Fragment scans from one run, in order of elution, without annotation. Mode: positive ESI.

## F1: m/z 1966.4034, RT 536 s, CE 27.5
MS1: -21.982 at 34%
146.9824 = 2988
165.0683 = 310
165.3758 = 412
184.0740 = 10000
198.0891 = 1284
296.7896 = 448
313.2732 = 504
322.2642 = 391
597.4880 = 848
599.5071 = 946
621.4866 = 9888
622.4888 = 2517
647.5062 = 1692
648.5100 = 612
654.3341 = 457
655.7139 = 495
745.4846 = 4019
746.4841 = 1598
772.5010 = 687
804.5526 = 2993
805.5591 = 1362
1170.0112 = 532
1512.1614 = 602

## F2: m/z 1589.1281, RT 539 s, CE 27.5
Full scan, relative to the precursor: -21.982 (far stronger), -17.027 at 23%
124.9999 = 371
146.9822 = 3350
147.9859 = 241
184.0740 = 10000
185.0771 = 344
195.9602 = 167
198.0897 = 826
298.4496 = 157
339.2889 = 314
379.1089 = 178
465.2359 = 199
575.5101 = 871
576.5083 = 475
597.4874 = 3367
598.4896 = 1107
621.4910 = 535
622.4875 = 357
625.5223 = 500
647.5024 = 4021
648.5064 = 2198
721.4805 = 1416
722.4888 = 586
771.4966 = 1514
772.4991 = 977
780.5532 = 1234
781.5613 = 527
830.5649 = 898
831.5729 = 887

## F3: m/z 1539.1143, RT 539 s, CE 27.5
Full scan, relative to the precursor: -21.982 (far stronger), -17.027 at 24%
125.0005 = 340
146.9822 = 4880
147.9857 = 109
180.5331 = 106
184.0739 = 10000
185.0770 = 134
188.0089 = 131
198.0895 = 572
198.9969 = 122
239.7790 = 114
261.3930 = 109
280.9188 = 123
296.8169 = 115
456.6178 = 129
465.2406 = 188
468.6697 = 122
575.5054 = 1213
576.5067 = 709
597.4872 = 4805
598.4911 = 2737
621.4841 = 169
721.4805 = 2491
722.4840 = 1340
758.5717 = 258
780.5538 = 2046
781.5571 = 1412
782.5674 = 236
905.1131 = 118

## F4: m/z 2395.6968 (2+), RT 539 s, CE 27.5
390.7473 = 2839
553.6971 = 2427
597.4895 = 4395
621.4855 = 2808
647.5088 = 10000
771.5042 = 4888
780.5554 = 3330
804.5533 = 4690
830.5724 = 6548
831.5715 = 3054
1249.1537 = 3193

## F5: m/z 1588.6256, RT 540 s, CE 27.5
124.9995 = 430
126.7808 = 226
146.9822 = 5107
154.7712 = 255
184.0739 = 9438
198.0892 = 708
291.7382 = 333
308.4508 = 391
326.4089 = 397
339.2917 = 451
489.2415 = 391
514.9604 = 365
575.5069 = 1600
597.4866 = 6035
621.4856 = 798
622.4964 = 890
647.5021 = 10000
648.5120 = 911
721.4850 = 2727
771.4952 = 2852
780.5526 = 2474
830.5738 = 2057
861.5499 = 387

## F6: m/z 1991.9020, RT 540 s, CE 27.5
145.9308 = 2319
146.9813 = 2593
154.4828 = 3005
184.0739 = 5586
212.4015 = 3579
270.6190 = 3164
353.6137 = 3638
621.4849 = 5513
647.5104 = 10000
793.5399 = 4526

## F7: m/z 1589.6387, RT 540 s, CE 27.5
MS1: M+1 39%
125.0001 = 292
136.9395 = 127
146.9823 = 1261
146.9913 = 193
157.0765 = 188
175.5818 = 161
182.5536 = 149
184.0739 = 10000
185.8866 = 182
197.5580 = 156
198.0898 = 275
274.7577 = 194
278.4519 = 227
335.8651 = 259
554.9582 = 220
575.5012 = 236
597.4876 = 952
598.4926 = 712
604.0347 = 232
647.5049 = 1405
648.5078 = 1194
721.4854 = 620
764.2603 = 253
771.5063 = 384
772.5014 = 480
780.5519 = 384
831.5768 = 438
1293.1967 = 300

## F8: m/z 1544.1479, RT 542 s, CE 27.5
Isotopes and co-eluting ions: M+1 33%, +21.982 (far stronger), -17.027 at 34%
125.0003 = 328
184.0740 = 10000
185.0775 = 1412
186.0784 = 490
198.0902 = 229
478.3336 = 165
502.3310 = 354
759.5848 = 121
785.5955 = 108

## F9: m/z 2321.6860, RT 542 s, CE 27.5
169.9178 = 310
176.3629 = 313
176.7000 = 345
184.0740 = 8228
198.0895 = 1571
200.2140 = 331
238.4989 = 345
290.2770 = 364
478.3389 = 540
507.9491 = 896
575.5059 = 2627
576.5085 = 820
597.4879 = 10000
598.4882 = 3125
621.4844 = 2172
622.4861 = 686
647.5051 = 2588
721.4792 = 6890
722.4797 = 2299
758.5829 = 450
765.7474 = 486
771.4984 = 1420
780.5555 = 8823
781.5574 = 2296
782.5623 = 642
804.5567 = 643
830.5747 = 779
1089.2882 = 495

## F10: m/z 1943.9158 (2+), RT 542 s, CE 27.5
307.8559 = 417
329.0986 = 483
536.1339 = 570
564.7710 = 510
575.5056 = 1512
576.5107 = 570
597.4863 = 7554
597.5670 = 731
598.4922 = 3184
599.4975 = 714
621.4865 = 736
647.5071 = 2267
648.5096 = 1298
721.4796 = 6211
722.4885 = 2703
723.4819 = 574
758.5771 = 1423
771.4933 = 1786
780.5557 = 10000
781.5605 = 6484
782.5666 = 859
804.5631 = 895
830.5739 = 1664
831.5756 = 685
1875.6074 = 687
2756.7295 = 770
2931.8120 = 958

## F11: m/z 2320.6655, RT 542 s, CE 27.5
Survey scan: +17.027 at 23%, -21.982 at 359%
184.0738 = 10000
198.0894 = 2050
282.3618 = 661
491.0117 = 655
502.3318 = 1682
508.0857 = 1350
514.9557 = 832
535.6583 = 795
562.9700 = 695
575.5048 = 1083
597.4872 = 6445
598.4911 = 1337
621.4891 = 3318
721.4810 = 4346
722.4754 = 820
722.7233 = 876
735.2004 = 922
745.4832 = 1304
746.3035 = 838
758.5706 = 1036
780.5560 = 6494
781.5654 = 945
782.2638 = 955
804.5532 = 1061
1622.3528 = 914
1783.5181 = 1061

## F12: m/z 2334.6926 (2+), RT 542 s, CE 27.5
323.7065 = 646
375.9975 = 675
575.5063 = 1224
585.1186 = 768
597.4867 = 6538
598.4919 = 2042
621.4888 = 1576
647.4992 = 1385
648.5100 = 779
693.0397 = 841
721.4759 = 4780
722.4849 = 2134
745.4802 = 882
771.4999 = 1182
780.5546 = 10000
781.5542 = 3943
782.5609 = 1209
804.5545 = 1885
830.5703 = 2216
969.5274 = 809
1490.2494 = 926
3953.8127 = 977

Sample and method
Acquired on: Thermo Q Exactive Orbitrap
Sample: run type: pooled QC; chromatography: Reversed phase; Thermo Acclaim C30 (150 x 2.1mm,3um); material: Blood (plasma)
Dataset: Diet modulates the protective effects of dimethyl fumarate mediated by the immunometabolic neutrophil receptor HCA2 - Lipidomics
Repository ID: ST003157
